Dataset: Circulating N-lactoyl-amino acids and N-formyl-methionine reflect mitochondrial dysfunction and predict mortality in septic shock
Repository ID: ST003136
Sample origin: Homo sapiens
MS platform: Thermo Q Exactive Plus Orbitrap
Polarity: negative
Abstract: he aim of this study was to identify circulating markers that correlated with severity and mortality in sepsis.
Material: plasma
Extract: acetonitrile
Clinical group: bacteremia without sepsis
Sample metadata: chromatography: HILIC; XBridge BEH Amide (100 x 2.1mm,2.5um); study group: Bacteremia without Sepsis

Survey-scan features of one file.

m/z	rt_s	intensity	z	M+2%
345.002	295	7.0e4	-	-
302.001	295	5.7e4	-	-
124.023	295	5.3e4	-	-
124.015	295	5.3e4	-	-
99.926	295	3.4e4	-	-
292.140	296	4.4e5	1	-
298.160	296	2.7e5	-	-
288.014	296	1.2e5	-	-
334.082	296	1.0e5	-	-
197.082	296	8.2e4	-	-
236.971	296	7.8e4	-	-
102.064	296	7.0e4	-	-
411.032	296	6.0e4	-	-
351.010	296	6.0e4	-	-
174.105	296	3.5e4	-	-
169.062	297	2.9e5	-	-
292.072	297	1.2e5	-	-
301.057	297	9.7e4	-	-
349.125	297	7.9e4	-	-
293.069	299	4.2e5	-	-
158.119	299	2.2e5	-	-
202.109	299	1.1e5	-	-
100.986	299	4.6e4	-	-
160.061	300	8.4e5	-	-
193.018	300	2.4e5	-	-
261.029	300	2.3e5	-	-
213.113	300	2.1e5	-	-
116.972	300	2.1e5	-	-
245.043	300	1.8e5	-	-
340.125	300	1.8e5	-	-
245.139	300	1.0e5	-	-
442.193	300	9.8e4	-	-
78.986	300	7.1e4	-	-
291.103	301	5.8e5	-	-
142.051	301	5.7e5	-	-
84.951	301	2.8e5	-	-
360.066	301	1.3e5	-	-
187.072	302	5.9e5	-	-
163.025	302	5.4e5	-	-
308.135	302	4.7e5	-	-
111.020	302	4.3e5	-	-
366.118	302	4.0e5	-	-
125.007	302	3.2e5	-	-
278.062	302	2.9e5	-	-
125.004	302	1.6e5	-	-
203.067	302	1.6e5	-	-
108.030	302	9.5e4	-	-
231.099	302	7.9e4	-	-
144.038	303	8.6e5	-	-
79.957	303	8.5e5	-	-
364.161	303	8.2e5	1	-
175.025	303	8.2e5	-	-
296.135	303	7.2e5	-	-
299.136	303	6.7e5	-	-
173.093	303	6.7e5	-	-
185.057	303	6.4e5	-	-
370.181	303	6.2e5	-	-
199.098	303	6.0e5	-	-
132.067	303	4.1e5	-	-
215.043	303	3.1e5	-	-
305.023	303	3.1e5	-	-
506.151	303	2.9e5	-	-
313.115	303	2.9e5	-	-
353.157	303	2.7e5	-	-
567.317	303	2.6e5	1	-
369.121	303	2.6e5	-	-
326.146	303	2.6e5	-	-
306.087	303	2.5e5	-	-
302.155	303	2.3e5	-	-
328.107	303	2.0e5	-	-
332.166	303	2.0e5	-	-
310.115	303	1.8e5	-	-
243.124	303	1.5e5	-	-
512.171	303	1.4e5	-	-
192.088	303	9.4e4	-	-
309.088	303	8.8e4	-	-
172.098	303	8.0e4	-	-
122.025	303	7.5e4	-	-
259.013	304	4.1e5	-	-
231.082	304	4.0e5	-	-
201.113	304	3.8e5	-	-
278.118	304	3.1e5	-	-
227.079	304	2.9e5	-	-
153.092	304	1.9e5	-	-
88.004	304	1.7e5	-	-
118.045	304	1.6e5	-	-
161.052	304	1.6e5	-	-
293.176	304	1.5e5	-	-
344.134	304	1.5e5	-	-
320.111	304	1.1e5	-	-
222.047	306	8.0e5	-	-
148.052	306	7.0e5	-	-
497.749	306	5.5e5	2	-
112.017	306	4.3e5	-	-
133.051	306	4.1e5	-	-
275.108	306	4.1e5	-	-
241.093	306	3.6e5	-	-
191.056	306	3.2e5	-	-
394.135	306	2.9e5	-	-
113.020	306	2.8e5	-	-
153.059	306	2.4e5	-	-
247.102	306	2.3e5	-	-
361.124	306	2.2e5	-	-
404.206	306	2.2e5	-	-
375.141	306	2.0e5	-	-
225.054	306	1.9e5	-	-
179.069	306	1.8e5	-	-
101.027	306	1.8e5	-	-
325.125	306	1.8e5	-	-
327.101	306	1.7e5	-	-
183.060	306	1.7e5	-	-
107.042	306	1.4e5	-	-
246.981	306	1.4e5	-	-
558.211	306	1.1e5	-	-
172.073	306	9.5e4	-	-
248.072	307	8.5e5	-	-
196.073	307	8.4e5	-	-
624.339	307	7.6e5	1	-
223.056	307	3.3e5	-	-
312.094	307	3.2e5	-	-
145.062	307	3.1e5	-	-
259.077	307	3.0e5	-	-
318.114	307	2.6e5	-	-
237.091	307	2.3e5	-	-
84.009	307	2.1e5	-	-
264.072	307	1.9e5	-	-
270.092	307	1.8e5	-	-
552.192	307	1.6e5	-	-
111.009	307	1.5e5	-	-
145.039	307	1.5e5	-	-
334.127	307	1.1e5	-	-
224.066	307	1.0e5	-	-
90.010	307	7.7e4	-	-
127.051	307	7.0e4	-	-
374.129	308	7.4e5	-	-
163.061	308	5.9e5	-	-
88.041	308	5.6e5	-	-
179.094	308	5.1e5	-	-
185.067	308	4.7e5	-	-
342.123	308	4.5e5	-	-
266.140	308	3.4e5	-	-
222.150	308	3.3e5	-	-
329.109	308	2.8e5	-	-
314.092	308	2.8e5	-	-
201.038	308	2.2e5	-	-
319.115	308	2.1e5	-	-
179.137	308	1.9e5	-	-
202.120	308	1.9e5	-	-
175.061	308	1.4e5	-	-
166.984	308	1.1e5	-	-
112.040	308	8.9e4	-	-
389.085	308	8.9e4	-	-
139.051	309	7.7e5	-	-
159.077	309	7.6e5	-	-
173.057	309	7.4e5	-	-
171.066	309	4.2e5	-	-
559.209	309	3.2e5	-	-
547.169	309	3.0e5	-	-
377.146	309	1.7e5	-	-
205.052	309	1.6e5	-	-
110.025	309	1.4e5	-	-
310.658	309	1.3e5	-	-
184.069	309	1.1e5	-	-
174.037	309	9.7e4	-	-
565.229	309	9.7e4	-	-
99.009	310	8.0e5	-	-
316.117	310	7.5e5	-	-
76.040	310	7.5e5	-	-
115.040	310	7.1e5	-	-
102.046	310	6.0e5	-	-
272.098	310	5.1e5	-	-
269.088	310	5.1e5	-	-
77.016	310	4.9e5	-	-
117.033	310	4.4e5	-	-
120.057	310	4.4e5	-	-
370.156	310	3.7e5	-	-
261.059	310	3.4e5	-	-
87.045	310	3.4e5	-	-
94.039	310	3.1e5	-	-
110.045	310	3.0e5	-	-
104.062	310	2.6e5	-	-
409.695	310	2.1e5	-	-
207.051	310	1.6e5	-	-
413.116	310	1.6e5	-	-
339.141	310	1.5e5	-	-
151.059	310	1.5e5	-	-
76.028	310	1.3e5	-	-
387.122	310	1.2e5	-	-
171.027	310	1.2e5	-	-
99.028	310	1.0e5	-	-
467.156	310	1.0e5	-	-
160.025	310	7.8e4	-	-
94.030	310	7.1e4	-	-
97.030	311	8.2e5	-	-
225.062	311	7.4e5	-	-
368.049	311	7.2e5	-	-
153.017	311	6.9e5	-	-
364.137	311	6.5e5	-	-
425.141	311	6.5e5	-	-
553.189	311	5.8e5	1	-
117.019	311	5.2e5	-	-
112.017	311	4.8e5	-	-
99.045	311	4.5e5	-	-
431.161	311	4.4e5	-	-
107.035	311	4.3e5	-	-
156.027	311	4.3e5	-	-
282.084	311	3.9e5	-	-
324.072	311	3.4e5	-	-
401.076	311	3.0e5	-	-
152.056	311	2.9e5	-	-
321.080	311	2.9e5	-	-
267.079	311	2.8e5	-	-
169.070	311	2.8e5	-	-
81.035	311	2.8e5	-	-
128.005	311	2.0e5	-	-
86.052	311	2.0e5	-	-
204.051	311	2.0e5	-	-
120.045	311	1.9e5	-	-
403.700	311	1.7e5	-	-
91.059	311	1.5e5	-	-
565.302	311	1.4e5	-	-
400.689	311	1.4e5	-	-
307.084	311	1.3e5	-	-
335.129	311	1.3e5	-	-
271.067	311	1.2e5	-	-
114.992	311	1.2e5	-	-
235.020	311	1.1e5	-	-
126.020	311	1.0e5	-	-
107.045	311	9.9e4	-	-
159.030	311	9.7e4	-	-
226.083	311	9.5e4	-	-
243.049	311	9.0e4	-	-
109.041	311	8.5e4	-	-
288.140	312	7.6e5	-	-
378.151	312	6.7e5	-	-
321.113	312	5.8e5	-	-
215.067	312	4.9e5	-	-
253.057	312	4.2e5	-	-
127.001	312	3.7e5	-	-
407.096	312	3.6e5	-	-
375.130	312	3.2e5	-	-
313.068	312	2.7e5	-	-
243.124	312	2.4e5	-	-
186.077	312	2.1e5	-	-
179.030	312	1.5e5	-	-
133.014	312	1.5e5	-	-
91.004	312	1.3e5	-	-
195.088	312	1.3e5	-	-
303.112	312	1.3e5	-	-
381.150	312	1.2e5	-	-
193.035	312	1.2e5	-	-
383.065	312	1.1e5	-	-
225.027	312	1.0e5	-	-
315.093	314	8.5e5	1	-
130.051	314	3.6e5	-	-
162.041	314	1.9e5	-	-
181.009	314	1.6e5	-	-
134.977	314	1.1e5	-	-
135.082	314	9.8e4	-	-
319.067	315	4.5e5	-	-
125.036	315	2.9e5	-	-
125.018	315	2.2e5	-	-
217.108	315	2.0e5	-	-
256.991	316	7.6e5	-	-
353.105	316	6.3e5	-	-
267.110	316	5.8e5	-	-
464.208	316	4.1e5	-	-
158.082	316	3.9e5	-	-
256.094	316	3.7e5	-	-
424.198	316	3.4e5	1	-
160.089	316	2.7e5	-	-
172.025	316	2.4e5	-	-
458.188	316	2.4e5	-	-
369.121	316	1.1e5	-	-
111.031	316	8.9e4	-	-
174.041	316	7.8e4	-	-
126.905	316	7.4e4	-	-
123.056	316	4.1e4	-	-
155.002	317	8.6e5	-	-
266.946	317	7.6e5	-	-
96.021	317	6.6e5	-	-
183.029	317	5.8e5	-	-
278.981	317	4.4e5	-	-
200.986	317	4.3e5	-	-
191.020	317	3.0e5	-	-
245.043	317	2.6e5	-	-
187.098	317	2.3e5	-	-
181.001	317	2.2e5	-	-
112.999	317	2.0e5	-	-
230.103	317	1.8e5	-	-
137.035	317	1.4e5	-	-
157.123	317	1.3e5	-	-
96.009	317	1.3e5	-	-
199.007	317	1.3e5	-	-
87.020	317	1.2e5	-	-
97.005	317	8.8e4	-	-
132.020	317	7.7e4	-	-
256.236	317	6.1e4	-	-
129.092	317	5.0e4	-	-
285.002	318	2.3e5	-	-
117.929	318	2.2e5	-	-
209.067	318	2.1e5	-	-
386.060	318	1.2e5	-	-
239.004	318	1.1e5	-	-
430.050	318	9.2e4	-	-
125.900	318	8.9e4	-	-
143.108	318	7.5e4	-	-
136.040	318	5.5e4	-	-
312.823	318	3.4e4	-	-
329.099	320	8.6e5	-	-
189.003	320	6.0e5	-	-
322.083	320	4.1e5	-	-
379.013	320	3.1e5	-	-
331.027	320	1.9e5	-	-
328.103	320	1.8e5	-	-
211.028	320	1.6e5	-	-
224.980	320	1.6e5	-	-
166.997	320	1.5e5	-	-
194.906	320	1.3e5	-	-
293.114	320	1.2e5	-	-
359.110	320	6.9e4	-	-
104.044	320	5.0e4	-	-
271.006	321	5.8e5	-	-
160.062	321	4.7e5	-	-
124.007	321	3.8e5	-	-
159.077	321	3.7e5	-	-
137.034	321	2.7e5	-	-
283.030	321	1.6e5	-	-
490.160	321	1.1e5	-	-
289.050	321	8.0e4	-	-
166.984	321	8.0e4	-	-
135.971	321	4.2e4	-	-
157.062	322	6.6e5	-	-
378.151	322	3.3e5	-	-
359.120	322	2.9e5	-	-
371.160	322	1.2e5	-	-
264.998	322	1.2e5	-	-
98.949	322	7.2e4	-	-
141.011	322	6.0e4	-	-
102.020	323	9.1e4	-	-
278.929	323	7.2e4	-	-
134.036	323	4.0e4	-	-
264.073	324	3.6e5	-	-
94.981	324	3.2e5	-	-
84.009	324	2.4e5	-	-
334.838	324	1.5e5	-	-
95.986	324	7.0e4	-	-
376.906	324	6.6e4	-	-
134.047	324	4.9e4	-	-
119.017	326	8.4e5	-	-
181.072	326	6.4e5	-	-
200.033	326	4.9e5	-	-
127.051	326	9.9e4	-	-
492.837	326	6.1e4	-	-
343.074	327	5.7e5	-	-
187.001	327	4.1e5	-	-
97.977	327	4.0e5	-	-
190.011	327	3.4e5	-	-
277.033	327	3.2e5	-	-
435.031	327	2.4e5	-	-
168.991	327	1.8e5	-	-
143.978	327	1.6e5	-	-
283.053	327	1.6e5	-	-
217.012	327	1.5e5	-	-
172.001	327	1.3e5	-	-
441.051	327	1.3e5	-	-
215.015	327	7.0e4	-	-
221.025	327	6.5e4	-	-
452.902	328	8.0e5	1	-
336.971	328	6.6e5	1	16
156.980	328	6.0e5	-	-
550.878	328	5.3e5	-	-
238.994	328	5.1e5	1	-
157.003	328	5.0e5	-	-
784.788	328	4.8e5	1	71
132.946	328	3.5e5	-	-
160.993	328	2.9e5	-	-
143.970	328	2.5e5	-	-
436.906	328	2.4e5	-	-
144.973	328	2.2e5	-	-
532.925	328	1.8e5	-	-
171.006	328	1.2e5	-	-
294.960	328	1.0e5	-	-
412.908	328	9.7e4	-	-
690.809	328	9.1e4	-	-
436.946	328	8.5e4	-	-
534.883	328	8.0e4	-	-
490.914	328	7.7e4	-	-
588.834	329	8.3e5	1	38
97.977	329	5.8e5	-	-
744.853	329	5.4e5	1	58
454.919	329	5.1e5	-	-
356.940	329	4.5e5	-	-
354.925	329	4.1e5	-	-
434.948	329	4.1e5	-	-
338.929	329	3.7e5	-	-
205.989	329	3.6e5	-	-
108.013	329	3.4e5	-	-
648.853	329	3.3e5	-	-
604.866	329	3.1e5	1	58
